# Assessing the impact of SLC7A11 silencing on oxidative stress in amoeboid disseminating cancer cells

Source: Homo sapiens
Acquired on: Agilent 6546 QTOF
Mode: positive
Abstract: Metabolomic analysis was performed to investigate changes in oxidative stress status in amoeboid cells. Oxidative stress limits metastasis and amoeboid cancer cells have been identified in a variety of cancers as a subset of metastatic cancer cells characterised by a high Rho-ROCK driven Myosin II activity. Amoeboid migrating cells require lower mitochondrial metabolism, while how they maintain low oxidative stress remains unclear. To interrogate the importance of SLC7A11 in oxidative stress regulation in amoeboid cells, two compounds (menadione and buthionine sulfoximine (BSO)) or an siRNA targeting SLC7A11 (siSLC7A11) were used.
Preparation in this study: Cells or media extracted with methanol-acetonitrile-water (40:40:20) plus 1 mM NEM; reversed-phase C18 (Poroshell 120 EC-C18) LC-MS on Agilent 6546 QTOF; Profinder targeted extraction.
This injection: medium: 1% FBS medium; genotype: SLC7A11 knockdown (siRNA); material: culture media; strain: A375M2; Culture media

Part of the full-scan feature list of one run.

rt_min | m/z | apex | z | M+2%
6.86 | 855.052 | 1.6e4 | - | -
6.86 | 640.143 | 1.5e4 | - | -
6.86 | 803.194 | 1.2e4 | - | -
6.86 | 329.059 | 1.0e4 | - | -
6.86 | 679.089 | 8.1e3 | - | -
6.86 | 322.146 | 7.5e3 | - | -
6.86 | 1009.032 | 7.2e3 | - | -
6.86 | 871.020 | 6.9e3 | - | -
6.86 | 993.064 | 6.5e3 | - | -
6.86 | 245.062 | 6.1e3 | - | -
6.86 | 1031.013 | 6.0e3 | - | -
6.88 | 239.101 | 2.7e4 | 1 | -
6.88 | 158.959 | 1.7e4 | - | -
6.88 | 183.111 | 1.5e4 | - | -
6.88 | 176.970 | 9.9e3 | - | -
6.90 | 267.143 | 4.1e4 | 1 | -
6.90 | 748.204 | 2.3e4 | - | -
6.90 | 770.185 | 1.2e4 | - | -
6.90 | 137.045 | 7.9e3 | - | -
6.90 | 310.069 | 6.9e3 | - | -
6.91 | 100.020 | 3.7e4 | - | -
6.91 | 122.070 | 1.3e4 | - | -
6.91 | 204.133 | 1.2e4 | - | -
6.91 | 325.085 | 1.1e4 | - | -
6.91 | 193.106 | 1.0e4 | - | -
6.91 | 450.163 | 6.1e3 | - | -
6.93 | 146.026 | 3.8e4 | - | -
6.93 | 134.070 | 2.7e4 | - | -
6.93 | 111.054 | 2.6e4 | - | -
6.93 | 465.965 | 2.0e4 | - | -
6.93 | 118.016 | 1.7e4 | - | -
6.93 | 421.096 | 1.3e4 | - | -
6.93 | 207.122 | 1.3e4 | - | -
6.93 | 112.049 | 1.2e4 | - | -
6.93 | 135.054 | 1.0e4 | - | -
6.93 | 487.947 | 1.0e4 | - | -
6.93 | 112.086 | 1.0e4 | - | -
6.93 | 107.059 | 8.4e3 | - | -
6.93 | 253.127 | 8.1e3 | - | -
6.93 | 155.068 | 7.6e3 | - | -
